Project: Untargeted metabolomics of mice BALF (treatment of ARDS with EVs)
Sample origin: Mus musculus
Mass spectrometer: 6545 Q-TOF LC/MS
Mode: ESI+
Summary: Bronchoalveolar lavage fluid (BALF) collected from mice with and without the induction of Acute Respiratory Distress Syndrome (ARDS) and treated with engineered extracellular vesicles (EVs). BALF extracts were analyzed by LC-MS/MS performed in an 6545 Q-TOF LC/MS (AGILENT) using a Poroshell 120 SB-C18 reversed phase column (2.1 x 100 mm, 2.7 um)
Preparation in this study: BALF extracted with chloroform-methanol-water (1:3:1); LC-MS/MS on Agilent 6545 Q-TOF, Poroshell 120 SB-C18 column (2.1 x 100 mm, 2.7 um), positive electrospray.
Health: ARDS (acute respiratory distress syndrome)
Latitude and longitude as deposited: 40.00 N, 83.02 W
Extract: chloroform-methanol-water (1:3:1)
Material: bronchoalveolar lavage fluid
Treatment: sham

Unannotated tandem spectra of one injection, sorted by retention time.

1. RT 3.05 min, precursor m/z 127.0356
> <55.017, 28>
> <60.986, 32>
> <69.035, 14>
> <75.003, 11>
> <76.927, 6>
> <77.000, 100>
> <79.013, 91>
> <94.898, 61>
> <95.008, 57>

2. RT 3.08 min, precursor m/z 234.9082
> <82.946, 4>
> <136.935, 18>
> <136.995, 1>
> <144.987, 1>
> <184.869, 6>
> <184.931, 1>
> <189.007, 8>
> <189.801, 2>
> <202.859, 17>
> <202.896, 1>
> <202.960, 7>
> <216.853, 1>
> <216.943, 10>
> <234.907, 100>

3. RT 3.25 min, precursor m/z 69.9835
> <69.981, 22>
> <70.067, 100>
> <70.327, 6>

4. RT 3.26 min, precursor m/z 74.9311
> <56.965, 4>
> <74.931, 100>

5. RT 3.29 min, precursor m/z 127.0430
> <62.984, 2>
> <79.013, 3>
> <88.955, 3>
> <95.008, 15>
> <96.982, 7>
> <99.937, 5>
> <107.029, 3>
> <108.955, 12>
> <109.025, 24>
> <109.054, 1>
> <110.945, 3>
> <117.926, 8>
> <117.957, 1>
> <117.974, 1>
> <118.923, 1>
> <127.045, 100>

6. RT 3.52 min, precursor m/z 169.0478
> <89.000, 4>
> <95.035, 14>
> <104.991, 5>
> <118.920, 70>
> <118.978, 9>
> <119.007, 5>
> <120.006, 2>
> <123.057, 11>
> <124.964, 11>
> <133.024, 5>
> <136.932, 100>
> <136.999, 6>
> <141.044, 8>
> <150.959, 5>
> <151.015, 3>

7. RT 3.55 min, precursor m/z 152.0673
> <95.961, 44>
> <120.965, 81>
> <122.105, 13>
> <123.920, 31>
> <131.946, 39>
> <132.971, 82>
> <133.010, 6>
> <134.022, 18>
> <134.885, 21>
> <134.958, 21>
> <134.991, 29>
> <135.936, 27>
> <136.016, 26>
> <136.040, 100>
> <136.931, 81>
> <136.977, 5>

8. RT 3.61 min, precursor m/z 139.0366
> <56.963, 22>
> <74.930, 100>
> <80.944, 14>
> <88.952, 55>
> <88.987, 4>
> <89.971, 69>
> <92.965, 6>
> <93.002, 40>
> <121.041, 40>
> <134.942, 38>

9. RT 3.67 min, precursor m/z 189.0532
> <56.966, 28>
> <74.929, 38>
> <81.032, 34>
> <83.014, 26>
> <84.961, 51>
> <95.034, 14>
> <100.991, 43>
> <117.104, 9>
> <120.954, 54>
> <129.073, 26>
> <136.927, 27>
> <140.966, 100>
> <152.904, 30>
> <152.979, 68>
> <156.984, 9>
> <160.935, 18>
> <170.878, 64>
> <170.978, 15>

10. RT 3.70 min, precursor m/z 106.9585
> <58.969, 8>
> <59.007, 27>
> <70.980, 5>
> <74.931, 100>
> <75.003, 45>
> <75.026, 4>
> <77.018, 11>
> <78.961, 2>
> <78.984, 9>
> <88.953, 24>
> <89.021, 8>
> <105.012, 3>

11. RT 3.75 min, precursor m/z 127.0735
> <56.963, 51>
> <62.981, 7>
> <64.999, 21>
> <71.963, 12>
> <75.001, 8>
> <76.928, 51>
> <77.000, 22>
> <79.014, 100>
> <82.064, 7>
> <84.046, 13>
> <84.959, 5>
> <92.993, 43>
> <95.008, 67>
> <108.941, 10>
> <109.023, 10>
> <116.927, 16>
> <118.917, 10>
> <127.073, 8>

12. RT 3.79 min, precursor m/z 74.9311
> <56.965, 2>
> <74.931, 100>

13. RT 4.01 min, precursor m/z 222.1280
> <84.957, 32>
> <96.923, 14>
> <107.075, 17>
> <111.007, 8>
> <134.943, 15>
> <134.992, 2>
> <144.942, 11>
> <153.968, 5>
> <155.004, 6>
> <160.896, 9>
> <163.072, 27>
> <166.913, 24>
> <166.943, 2>
> <172.894, 22>
> <176.155, 13>
> <189.911, 8>
> <204.124, 7>
> <222.128, 100>

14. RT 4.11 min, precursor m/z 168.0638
> <119.999, 6>
> <136.023, 7>
> <136.930, 23>
> <143.019, 3>
> <149.922, 6>
> <150.017, 7>
> <150.039, 1>
> <150.861, 1>
> <159.933, 8>
> <168.064, 100>

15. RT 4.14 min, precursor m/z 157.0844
> <74.929, 78>
> <74.970, 3>
> <89.939, 100>
> <92.975, 12>
> <108.966, 51>
> <120.922, 40>
> <120.950, 26>
> <120.961, 12>
> <125.008, 37>
> <136.078, 65>
> <136.131, 3>
> <141.911, 30>
> <157.084, 63>

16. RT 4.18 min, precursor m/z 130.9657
> <74.953, 2>
> <84.960, 100>
> <87.968, 3>
> <102.944, 2>
> <102.969, 8>
> <102.998, 5>
> <103.053, 21>
> <103.958, 7>
> <115.004, 7>
> <130.965, 61>

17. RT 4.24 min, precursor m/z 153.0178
> <56.966, 21>
> <60.952, 25>
> <77.942, 46>
> <84.959, 11>
> <87.946, 43>
> <88.950, 59>
> <93.012, 31>
> <102.940, 28>
> <102.995, 37>
> <105.010, 100>
> <116.933, 42>
> <118.920, 41>
> <120.044, 14>
> <120.953, 45>
> <121.007, 45>
> <122.971, 56>
> <136.038, 51>
> <138.963, 19>

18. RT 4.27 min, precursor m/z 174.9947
> <84.957, 3>
> <117.931, 4>
> <124.936, 3>
> <128.907, 3>
> <128.983, 5>
> <129.017, 8>
> <139.003, 6>
> <142.918, 14>
> <142.949, 6>
> <146.960, 13>
> <152.930, 8>
> <154.973, 3>
> <156.937, 6>
> <156.982, 3>
> <157.015, 11>
> <158.906, 4>
> <165.920, 4>
> <174.994, 100>

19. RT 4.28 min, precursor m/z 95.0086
> <62.947, 2>
> <75.000, 7>
> <76.930, 5>
> <76.963, 2>
> <76.996, 7>
> <92.992, 14>
> <95.008, 100>

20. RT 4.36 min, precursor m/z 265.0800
> <73.031, 97>
> <84.960, 100>
> <98.976, 66>
> <122.067, 21>
> <136.933, 59>
> <148.096, 46>
> <168.934, 30>
> <182.918, 20>
> <186.827, 37>
> <194.861, 29>
> <196.856, 33>
> <205.876, 53>
> <212.882, 48>
> <214.915, 35>
> <218.854, 24>
> <218.896, 79>
> <246.919, 21>
> <265.080, 54>

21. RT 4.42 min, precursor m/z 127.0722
> <54.030, 9>
> <58.957, 18>
> <60.984, 11>
> <62.948, 8>
> <62.982, 24>
> <70.979, 13>
> <74.932, 15>
> <75.002, 12>
> <76.930, 37>
> <76.998, 42>
> <79.014, 100>
> <82.979, 11>
> <83.049, 14>
> <92.992, 9>
> <94.973, 24>
> <95.009, 68>
> <105.005, 13>
> <109.025, 23>

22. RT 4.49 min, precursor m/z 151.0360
> <51.021, 6>
> <56.965, 9>
> <59.073, 9>
> <60.988, 13>
> <73.001, 10>
> <86.958, 36>
> <89.000, 29>
> <90.905, 5>
> <103.014, 100>
> <106.988, 8>
> <116.932, 7>
> <118.920, 14>
> <118.965, 12>
> <119.007, 14>
> <122.944, 8>
> <132.903, 6>
> <133.023, 23>
> <136.931, 9>

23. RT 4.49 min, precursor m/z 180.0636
> <80.947, 7>
> <84.961, 4>
> <116.985, 7>
> <121.006, 3>
> <125.957, 14>
> <134.940, 2>
> <134.966, 13>
> <135.000, 1>
> <148.862, 2>
> <148.939, 3>
> <149.003, 9>
> <151.909, 7>
> <152.905, 3>
> <162.019, 6>
> <162.939, 5>
> <163.920, 5>
> <168.901, 3>
> <180.064, 100>

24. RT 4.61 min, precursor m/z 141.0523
> <76.927, 37>
> <76.966, 1>
> <78.983, 8>
> <79.011, 9>
> <80.943, 2>
> <82.961, 8>
> <84.962, 3>
> <90.982, 2>
> <97.006, 10>
> <108.957, 19>
> <109.022, 19>
> <110.992, 10>
> <111.011, 2>
> <113.060, 3>
> <122.928, 4>
> <123.005, 10>
> <126.901, 2>
> <141.052, 100>

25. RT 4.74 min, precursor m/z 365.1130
> <134.941, 10>
> <145.015, 33>
> <157.081, 12>
> <189.043, 25>
> <190.044, 8>
> <233.072, 100>
> <234.071, 9>
> <244.917, 11>
> <281.887, 12>
> <282.886, 9>
> <284.978, 6>
> <291.905, 11>
> <297.033, 6>
> <300.896, 6>
> <311.158, 11>
> <328.879, 14>
> <346.846, 7>
> <365.113, 21>

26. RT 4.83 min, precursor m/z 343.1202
> <67.053, 27>
> <83.048, 16>
> <147.064, 13>
> <157.082, 52>
> <173.046, 30>
> <209.023, 100>
> <219.986, 18>
> <247.859, 15>
> <253.159, 16>
> <256.876, 16>
> <260.908, 16>
> <270.807, 18>
> <277.877, 19>
> <286.900, 12>
> <291.842, 27>
> <293.890, 14>
> <297.863, 23>
> <307.141, 51>

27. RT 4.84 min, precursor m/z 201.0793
> <125.007, 5>
> <128.985, 6>
> <136.931, 14>
> <140.904, 5>
> <155.163, 9>
> <160.090, 2>
> <161.929, 6>
> <161.952, 1>
> <164.924, 4>
> <168.957, 38>
> <168.991, 2>
> <169.014, 3>
> <182.913, 1>
> <182.936, 19>
> <182.963, 7>
> <183.936, 1>
> <196.866, 1>
> <201.076, 100>

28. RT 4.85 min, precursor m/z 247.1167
> <153.043, 4>
> <171.061, 4>
> <174.989, 4>
> <187.060, 4>
> <196.856, 4>
> <208.910, 9>
> <208.986, 10>
> <210.994, 4>
> <214.919, 53>
> <214.964, 4>
> <214.997, 14>
> <215.016, 13>
> <215.087, 8>
> <216.128, 3>
> <229.013, 12>
> <229.183, 3>
> <237.965, 6>
> <247.117, 100>

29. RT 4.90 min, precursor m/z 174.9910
> <84.959, 9>
> <128.988, 16>
> <129.002, 12>
> <136.946, 11>
> <142.891, 5>
> <142.918, 34>
> <142.966, 9>
> <142.978, 3>
> <146.961, 12>
> <151.898, 15>
> <156.914, 5>
> <156.944, 8>
> <156.992, 12>
> <157.020, 1>
> <158.955, 8>
> <159.028, 13>
> <159.054, 1>
> <174.992, 100>

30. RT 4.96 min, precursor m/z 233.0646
> <84.960, 80>
> <86.963, 44>
> <122.953, 19>
> <132.986, 20>
> <136.931, 66>
> <146.961, 21>
> <148.967, 30>
> <161.010, 21>
> <170.954, 18>
> <178.975, 21>
> <184.954, 25>
> <188.892, 46>
> <193.886, 57>
> <196.898, 20>
> <210.885, 52>
> <214.934, 35>
> <215.088, 47>
> <233.063, 100>
